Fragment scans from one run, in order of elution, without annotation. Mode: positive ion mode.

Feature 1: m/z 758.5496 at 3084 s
183.9742, 100
185.1216, 18
185.9635, 7
281.1363, 3
347.2857, 2
429.0595, 4
476.3405, 1
495.3916, 1
502.9277, 3
522.5148, 1
575.5005, 1
617.6913, 3
619.5248, 1
699.5784, 6
722.8610, 1
740.7217, 3

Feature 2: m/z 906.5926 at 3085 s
207.1112, 11
311.3510, 7
327.0359, 12
355.3970, 11
386.0876, 7
388.3122, 15
408.9231, 11
429.2427, 9
431.2592, 8
432.9282, 9
498.1375, 9
502.3677, 21
587.5266, 11
626.3540, 20
651.3978, 7
679.4493, 7
688.6926, 12
706.6771, 23
725.2032, 10
732.7822, 8
745.6534, 7
831.6943, 7
846.6010, 54
847.6694, 100
848.5903, 88
850.4545, 8
861.6597, 8
863.5059, 8

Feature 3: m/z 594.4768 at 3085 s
104.1057, 100
124.9981, 4
184.0706, 20
594.4771, 32

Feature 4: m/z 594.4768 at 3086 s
159.0826, 33
183.9770, 62
220.0580, 21
227.0359, 13
251.2838, 31
252.1841, 9
253.2654, 7
256.1089, 83
322.3569, 15
376.3466, 41
435.2693, 45
441.3238, 7
510.0426, 17
517.5646, 39
529.7269, 19
535.6724, 100
558.5227, 22
576.3598, 75
577.5873, 44

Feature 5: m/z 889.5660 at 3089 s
307.2022, 4
317.0685, 4
345.2384, 8
363.2291, 4
365.6524, 4
549.6223, 4
563.8135, 4
567.3021, 10
583.5004, 8
602.5950, 4
605.4490, 10
607.7337, 4
629.6194, 100
631.5654, 4
647.5863, 11
704.7200, 11
706.9323, 3
726.4355, 4
747.0801, 3
765.5825, 4
775.9500, 5
828.8744, 4
833.4681, 3
843.6335, 4
853.7863, 8
857.8586, 5
871.6870, 29
872.8290, 14

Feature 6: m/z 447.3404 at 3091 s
235.8970, 23
238.9348, 52
250.9705, 38
283.0108, 56
431.2881, 100

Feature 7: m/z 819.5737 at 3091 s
151.1258, 8
184.0895, 100
185.0919, 10
287.9971, 7
375.4528, 17
427.9636, 5
553.5267, 10
612.1288, 23
651.4337, 19
680.7065, 13
718.7224, 21
748.4987, 6
763.6582, 6
802.0779, 18

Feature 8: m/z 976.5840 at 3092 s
283.2193, 13
297.2631, 16
309.2087, 21
310.2813, 19
329.8926, 8
410.4459, 25
436.9015, 8
445.8979, 12
486.2227, 17
494.3084, 15
513.3939, 27
521.5535, 14
562.7156, 11
622.4720, 36
629.5802, 57
638.3450, 32
676.8729, 12
681.7752, 14
687.8962, 58
796.9381, 15
808.7209, 30
860.5237, 29
900.4921, 39
917.3679, 20
925.9688, 8
957.9747, 22
958.8035, 100
959.7621, 22

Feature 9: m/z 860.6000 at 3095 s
125.9634, 5
140.0914, 5
184.0704, 100
185.0738, 14
202.2300, 4
207.9950, 16
252.2009, 5
256.1094, 4
262.0468, 32
271.8699, 4
297.1393, 4
337.8441, 4
338.1505, 4
595.4468, 4

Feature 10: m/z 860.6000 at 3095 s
184.0300, 18
225.1974, 6
344.7394, 3
369.0753, 13
402.1412, 11
476.0306, 6
496.3280, 4
535.0563, 5
536.5704, 7
569.4537, 14
582.5680, 10
587.0776, 4
603.5922, 100
625.3596, 4
653.7573, 30
675.7572, 6
702.4819, 13
773.6080, 17
801.7466, 18
807.8313, 6
814.4675, 3
827.3159, 15
842.7374, 16

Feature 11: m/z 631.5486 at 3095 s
91.0532, 14
93.0687, 40
94.0721, 17
95.0843, 56
96.0875, 20
97.0999, 20
98.1035, 8
105.0686, 8
107.0841, 26
108.0874, 10
109.0998, 34
110.1032, 16
111.1153, 7
119.0838, 9
121.0995, 27
122.1028, 13
123.1153, 17
124.1184, 8
131.0836, 5
133.0993, 6
135.1150, 12
136.1186, 7
137.1301, 6
145.0996, 6
149.1302, 6
163.1460, 17
164.1490, 13
631.5480, 100

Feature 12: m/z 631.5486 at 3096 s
161.1191, 8
163.1488, 13
164.1963, 8
175.1798, 12
189.2402, 9
202.1813, 8
215.1792, 7
267.2474, 12
268.3045, 16
269.2943, 12
271.2533, 8
272.3251, 13
273.3255, 12
289.2547, 9
290.2675, 14
291.2274, 10
328.3203, 10
339.2870, 47
340.2925, 100
341.3072, 64
342.2846, 18
343.3488, 11
345.3736, 43
346.2877, 61
347.2865, 59
557.7008, 19
575.6661, 11
613.6524, 13

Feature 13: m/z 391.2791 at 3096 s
107.0907, 8
153.1323, 9
279.1329, 26
345.3144, 4
361.3207, 6
373.2978, 31
391.2827, 100

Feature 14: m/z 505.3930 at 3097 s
191.7759, 24
407.1686, 100
446.3671, 41
470.8548, 23
485.1805, 24
487.3765, 87
488.0278, 63
490.1137, 28
490.7913, 36
499.7886, 64

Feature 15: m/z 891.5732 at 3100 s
345.1736, 10
353.2537, 17
397.1688, 9
451.2812, 17
505.5150, 7
522.3885, 9
535.6933, 12
537.2659, 14
585.5186, 15
607.4869, 24
614.5231, 8
629.3762, 12
630.6774, 25
631.6354, 100
657.2289, 8
703.7026, 17
731.4506, 10
769.6309, 20
793.8031, 12
794.7869, 18
845.9247, 12
847.6743, 18
854.9789, 37
872.7003, 27
873.5883, 57
874.6337, 27
876.4847, 15
885.2682, 20

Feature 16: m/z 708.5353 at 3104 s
183.9892, 100
184.9852, 34
186.0119, 13
350.3543, 1
690.6752, 1
708.5310, 2

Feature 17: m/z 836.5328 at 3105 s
184.1388, 5
186.1577, 2
339.2187, 3
438.2036, 3
447.5168, 3
481.2158, 5
508.4335, 8
510.4979, 4
603.6874, 3
620.6175, 3
627.6416, 3
629.5114, 5
645.5665, 4
649.6882, 11
651.5735, 100
677.6311, 7
716.5045, 4
722.7054, 3
736.6313, 5
738.6510, 11
741.2939, 3
776.5623, 5
777.7749, 9
778.7571, 3
800.5651, 3
804.1575, 2
818.7036, 63
819.5710, 3

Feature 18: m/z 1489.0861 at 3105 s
704.6805, 2
706.5327, 82
707.5200, 26
720.6089, 10
721.6028, 4
744.6025, 3
758.6329, 1
781.7085, 2
782.6099, 100
783.5771, 38
784.5537, 3
785.6925, 1
791.7051, 1
796.6310, 13
797.6515, 5
889.5814, 4
890.7555, 1
965.6561, 7
966.6831, 5
967.6819, 2
968.7285, 2
1429.1158, 3
1430.0817, 3

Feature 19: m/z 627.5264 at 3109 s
91.0530, 11
93.0686, 7
95.0843, 21
97.0999, 7
105.0684, 10
107.0841, 5
109.0997, 13
111.1154, 5
117.0684, 5
119.0839, 14
121.0995, 7
123.1150, 8
131.0836, 5
133.0993, 12
135.1149, 3
137.1305, 3
145.0990, 3
147.1146, 6
157.0992, 4
161.1302, 4
171.1143, 3
175.1452, 3
203.1763, 18
267.2641, 6
269.2227, 6
341.3002, 100
395.3091, 8
627.5246, 72

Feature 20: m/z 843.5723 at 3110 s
205.0739, 41
226.2106, 16
271.8756, 17
327.3600, 23
386.3119, 35
426.4464, 20
435.1848, 35
438.9451, 16
455.3865, 18
469.7757, 22
485.1947, 27
546.0342, 24
611.4178, 16
655.6378, 49
656.9725, 15
660.4376, 33
679.7230, 22
688.9850, 21
712.4598, 42
718.1284, 16
721.1808, 40
739.7703, 100
742.5856, 25
746.6815, 56
778.6046, 15
783.6831, 92
825.3323, 23
835.8615, 14

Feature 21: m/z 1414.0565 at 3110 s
706.5935, 81
707.5813, 100
708.5379, 30
720.6157, 11
721.5874, 13
722.6542, 5
792.7758, 2
831.6787, 1
889.6530, 4
890.7233, 7
891.7491, 3
1354.0555, 4
1355.0159, 3

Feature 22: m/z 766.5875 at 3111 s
184.0378, 75
253.9608, 14
259.1688, 15
303.3109, 41
321.3606, 23
330.2301, 22
331.2538, 16
401.2943, 31
419.2298, 17
423.9500, 17
455.4774, 17
457.4114, 12
465.1918, 19
512.3240, 14
583.4973, 28
604.5668, 12
605.5993, 12
625.7137, 30
631.6406, 100
642.5154, 17
668.5764, 54
693.0391, 18
705.8713, 43
707.5773, 97
710.5370, 12
729.4401, 27
748.4714, 13
758.3932, 16

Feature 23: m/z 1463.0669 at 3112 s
706.5496, 85
707.5469, 32
720.5723, 12
721.7009, 6
756.5840, 100
757.5743, 43
758.6591, 1
770.5640, 15
771.6151, 6
791.6835, 2
841.7452, 1
889.6211, 5
890.6368, 2
939.7080, 7
940.5961, 3
943.6219, 1
1403.0782, 3
1404.0553, 5

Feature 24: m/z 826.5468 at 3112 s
120.9645, 49
184.0705, 100
195.0003, 5
222.0108, 27
223.0159, 5
224.0131, 3
259.0437, 2
262.9809, 2
339.2844, 33
340.2881, 28
344.4027, 2
359.8758, 2
361.2642, 3
362.2714, 5
367.3162, 32
368.3188, 36
389.3028, 3
390.3006, 7
402.9372, 2
459.2426, 27
460.2460, 28
487.2713, 22
488.2753, 22
584.7855, 2
598.1618, 2
605.5277, 4
613.5616, 2
807.9689, 2

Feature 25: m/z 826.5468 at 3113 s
184.0572, 14
221.9085, 18
225.0884, 13
321.6757, 6
339.2955, 7
340.1904, 8
390.4528, 13
417.8587, 4
459.2353, 84
460.3022, 100
464.8515, 5
487.4756, 48
488.3771, 66
541.3889, 8
546.1365, 7
565.9836, 3
627.8113, 26
680.9067, 7
691.5620, 6
700.1086, 5
729.2838, 26
766.5178, 13
767.9963, 21
784.7310, 15
808.0316, 30

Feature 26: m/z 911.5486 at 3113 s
265.1136, 1
282.9946, 60
627.4354, 2
629.6063, 28
650.6147, 3
651.5817, 100
652.5136, 2
669.6466, 6

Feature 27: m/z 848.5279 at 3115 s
91.0531, 2
93.0688, 1
95.0844, 3
102.0537, 6
105.0685, 2
109.0997, 2
119.0840, 2
120.9645, 47
124.0353, 17
133.0992, 1
142.0453, 1
184.0702, 1
189.9849, 1
203.1764, 1
222.0105, 100
341.3006, 5
443.2467, 2
461.2580, 2
463.2150, 2
627.5254, 2
649.5077, 6

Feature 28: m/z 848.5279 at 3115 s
221.9190, 100
341.2483, 3
385.3537, 3
399.9492, 1
478.2529, 2
509.2396, 3
544.3999, 1
562.5872, 1
564.2534, 1
627.6812, 15
649.6243, 69
664.5392, 1
665.4769, 3
747.5349, 93
748.5334, 2
761.6055, 2
820.7051, 1
829.8037, 2
831.2745, 1

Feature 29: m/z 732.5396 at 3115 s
183.9893, 100
184.9950, 15
186.0799, 3
537.6567, 1
671.6016, 1
672.5952, 5

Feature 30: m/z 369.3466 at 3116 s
95.0843, 7
97.0999, 3
109.0997, 8
111.1154, 3
121.0995, 4
123.1151, 5
135.1149, 12
147.1147, 17
149.1303, 7
161.1302, 17
163.1459, 4
175.1456, 8
189.1609, 6
201.1607, 3
203.1764, 5
205.1918, 2
215.1761, 5
217.1919, 3
219.2075, 3
229.1915, 3
233.2230, 5
243.2070, 7
247.2383, 3
257.2227, 5
259.2383, 6
273.2537, 4
287.2691, 5
369.3463, 100

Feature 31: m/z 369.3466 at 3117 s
135.0465, 44
147.0500, 40
149.0647, 26
161.0773, 60
163.0787, 16
175.0903, 30
179.2138, 15
189.1054, 47
201.1092, 14
203.1017, 53
205.1428, 19
215.1180, 38
217.0995, 25
219.1880, 28
229.1385, 37
233.1830, 67
243.1488, 100
245.1559, 20
247.1810, 23
257.1831, 62
259.2142, 58
261.2434, 14
271.1655, 14
273.1916, 46
285.1965, 19
287.2422, 72
299.2555, 14
313.2461, 26

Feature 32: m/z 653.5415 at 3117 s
91.0531, 44
93.0688, 35
95.0844, 63
97.1000, 19
105.0686, 39
107.0842, 20
109.0998, 39
111.1155, 10
117.0683, 18
119.0841, 42
121.0996, 17
123.1153, 21
129.0682, 10
131.0839, 23
133.0995, 29
135.1151, 9
137.1306, 10
143.0838, 10
145.0993, 16
147.1147, 14
157.0993, 7
159.1147, 7
161.1303, 7
169.0988, 6
203.1765, 21
267.2644, 8
341.3005, 16
653.5406, 100

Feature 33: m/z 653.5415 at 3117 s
159.0449, 5
169.1025, 6
171.1425, 7
175.1560, 6
183.1212, 6
185.0235, 7
199.1258, 5
201.0918, 5
203.1148, 8
211.0761, 7
213.0668, 7
215.1727, 7
225.2004, 7
227.0582, 7
239.1296, 6
241.1971, 6
255.2353, 6
267.1830, 12
269.1575, 7
295.1991, 17
313.2489, 9
341.2723, 100
351.3380, 6
367.3164, 22
369.2541, 31
447.2155, 10
597.3275, 20
635.6183, 7

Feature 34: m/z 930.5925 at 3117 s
193.0927, 25
265.3345, 12
299.0690, 28
322.1522, 26
417.9203, 13
444.2213, 23
602.6931, 22
614.6217, 11
629.7469, 26
632.9376, 20
654.7029, 18
668.5322, 24
670.8165, 38
692.6177, 32
703.6964, 15
743.7504, 23
784.4573, 25
799.6235, 18
843.9177, 33
852.2302, 15
854.3920, 29
866.6665, 27
893.9937, 15
895.0480, 16
911.9209, 26
912.7291, 45
913.6125, 100
925.3943, 21

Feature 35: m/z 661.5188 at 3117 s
93.0686, 2
95.0843, 3
97.0999, 3
107.0840, 2
109.0998, 2
111.1153, 2
121.0994, 5
135.1148, 3
149.1300, 1
247.2383, 2
256.2599, 3
264.2646, 61
265.2477, 1
280.2596, 26
282.2738, 1
502.4905, 100
520.5006, 51
600.4662, 2

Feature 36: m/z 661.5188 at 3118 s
167.0434, 18
278.0200, 8
283.9655, 13
321.2010, 27
332.0521, 11
342.9969, 16
367.0491, 8
376.2794, 22
423.2647, 8
434.6789, 8
439.3138, 15
476.6613, 6
479.4166, 16
508.3184, 38
520.6569, 100
555.6760, 22
583.7817, 6
587.1138, 24
602.0059, 42
639.7695, 20
644.0327, 37
644.7591, 15
649.0217, 15

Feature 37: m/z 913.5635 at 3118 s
93.0692, 1
95.0841, 2
97.0996, 1
107.0842, 1
109.0997, 1
120.9644, 1
121.0996, 1
184.0704, 5
203.0497, 2
265.0043, 4
266.0094, 1
283.0147, 100
284.0182, 29
285.0191, 17
313.2481, 2
341.3001, 4
342.3047, 1
369.2719, 3
629.5378, 3
630.5458, 4
631.5480, 15
651.5221, 1
652.5211, 2
653.5313, 8
671.5446, 2

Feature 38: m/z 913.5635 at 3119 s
265.0768, 1
282.9238, 56
283.9469, 15
285.0234, 9
341.3386, 1
342.3862, 1
369.3059, 2
629.5734, 6
630.5402, 12
631.6040, 17
651.5861, 23
652.5683, 55
653.5538, 100
654.6586, 1
669.6619, 2
670.5594, 5
671.6226, 7
877.3615, 1
895.5909, 2

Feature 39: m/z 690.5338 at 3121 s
184.0068, 100
185.1714, 3
283.2288, 2
371.1166, 2
374.2135, 1
482.3978, 3
537.9124, 1
569.3741, 3
581.3955, 2
672.7028, 8

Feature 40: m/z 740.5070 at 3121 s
91.0531, 2
93.0687, 4
95.0843, 15
97.0999, 2
104.1056, 1
105.0685, 2
107.0841, 4
109.0998, 9
119.0840, 3
121.0995, 5
123.1152, 7
124.9981, 5
133.0993, 4
135.1149, 4
137.1305, 3
147.1147, 3
149.1303, 2
151.1461, 1
153.1252, 1
161.1302, 3
163.1459, 2
175.1455, 3
184.0705, 100
245.2229, 2
263.2332, 6
306.2748, 6
337.2690, 4
599.4942, 18

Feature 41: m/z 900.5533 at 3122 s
95.0846, 2
118.0118, 1
184.0705, 50
222.0092, 2
265.0045, 3
283.0146, 100
284.0183, 14
532.2774, 1
602.8506, 1
617.5391, 3
618.5440, 16
640.5242, 4
662.5612, 1
711.5569, 1
715.4526, 3
778.9550, 2
792.5226, 2
817.7108, 2

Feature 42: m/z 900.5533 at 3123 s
282.9322, 100
283.9402, 11
400.3309, 2
454.3499, 3
506.2876, 4
508.3531, 3
616.2136, 7
617.5922, 12
618.6528, 30
639.6292, 14
640.6190, 73
657.7458, 5
658.5581, 9
659.4746, 3
715.5328, 7
720.7683, 3
738.5438, 3
739.5544, 3
798.8771, 5
822.5430, 3
839.8082, 2
841.5647, 5
855.8909, 3
879.1582, 2
881.7810, 3
882.7983, 13
883.7838, 6
887.3234, 3

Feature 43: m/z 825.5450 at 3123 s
95.0843, 2
97.1000, 1
102.0536, 1
109.0998, 1
120.9645, 43
124.0353, 5
135.1153, 1
184.0708, 5
195.0001, 5
222.0106, 100
223.0143, 10
339.2847, 40
361.2663, 5
367.3157, 39
389.2977, 5
441.2315, 1
459.2421, 30
469.2626, 1
487.2723, 27
603.5278, 2
604.5297, 12
625.5046, 1
626.5104, 9
724.4888, 1

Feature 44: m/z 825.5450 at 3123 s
185.0195, 6
203.8318, 7
222.0328, 53
307.1685, 12
339.1785, 8
376.2661, 12
457.2650, 8
459.3605, 92
486.4463, 10
487.4168, 100
519.5142, 15
529.5275, 7
531.4388, 14
542.5782, 20
549.8606, 18
604.6593, 20
606.4893, 16
615.3735, 10
619.3654, 16
628.2726, 8
632.5344, 14
645.6011, 13
663.8540, 25
723.7987, 6
733.6604, 7
739.3264, 8
807.6226, 35
808.6471, 11

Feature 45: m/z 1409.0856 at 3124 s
685.6965, 2
703.6093, 62
704.5310, 2
706.5576, 74
707.5490, 1
717.6373, 3
720.5773, 8
809.7217, 2
830.5635, 1
886.7394, 2
889.6011, 100
890.4807, 2
1350.1434, 1

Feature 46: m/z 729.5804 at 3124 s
184.0437, 81
523.5768, 1
524.5107, 2
545.5664, 11
546.5572, 11
669.4991, 83
670.4707, 100
671.3713, 4
711.5857, 10

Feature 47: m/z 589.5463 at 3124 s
91.0528, 7
93.0686, 11
93.0838, 3
95.0843, 42
97.0999, 100
101.9320, 3
107.0839, 10
109.0999, 28
111.0790, 4
111.1154, 38
121.0993, 14
123.1149, 11
123.9758, 3
125.1303, 5
133.0979, 3
135.1148, 16
137.1315, 4
140.8868, 3
149.1315, 6
178.0503, 3
247.2417, 4
286.3148, 3
336.0580, 3
360.7558, 3
397.1320, 3
433.7387, 3
564.5018, 3
586.1264, 3

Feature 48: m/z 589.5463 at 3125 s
135.1405, 19
137.0920, 26
141.1618, 10
149.1241, 11
163.1252, 26
165.1585, 9
169.1640, 11
179.0945, 15
191.1591, 12
205.2640, 12
207.1050, 16
225.2809, 18
247.2538, 12
249.2814, 24
251.2692, 9
265.2511, 22
281.3437, 57
289.3032, 56
290.3134, 12
307.2877, 100
308.3158, 15
322.2527, 10
333.1693, 10
347.3586, 40
349.3436, 45
411.4580, 10
497.9023, 10
571.6348, 13

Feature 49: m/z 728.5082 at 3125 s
146.9796, 100
184.0705, 57
211.2026, 1
239.2325, 1
283.2590, 1
297.2753, 1
413.2003, 2
441.2313, 3
472.2748, 1
500.3036, 1
523.4644, 48
545.4456, 79
669.4371, 52
728.5087, 30

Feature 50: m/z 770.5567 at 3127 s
183.9537, 100
334.1156, 2
386.1426, 1
496.9568, 1
514.3016, 2
552.4268, 18
672.8368, 1
711.4247, 3
752.4034, 1
753.4015, 2
770.5664, 53

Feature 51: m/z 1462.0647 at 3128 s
706.5559, 87
707.4811, 2
720.6020, 12
756.5736, 100
757.3998, 3
758.7189, 1
770.6127, 16
841.8370, 1
880.6914, 1
889.6199, 5
939.6855, 7
940.6677, 2
941.7484, 1
1403.0770, 7

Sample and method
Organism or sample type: Homo sapiens
Acquired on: LTQ Orbitrap Velos
Sample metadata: extract: MPLEx chloroform/methanol, organic phase (lipids); strain: Calu-3; material: cultured lung cells, lipid extract; treatment: pandemic H1N1 influenza virus (Cal04); time: 24 h; method: lipidomics LC-MS/MS, positive mode, C18 column, LTQ Orbitrap Velos
Project: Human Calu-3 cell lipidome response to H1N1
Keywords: omics, lipidomics, H7N9
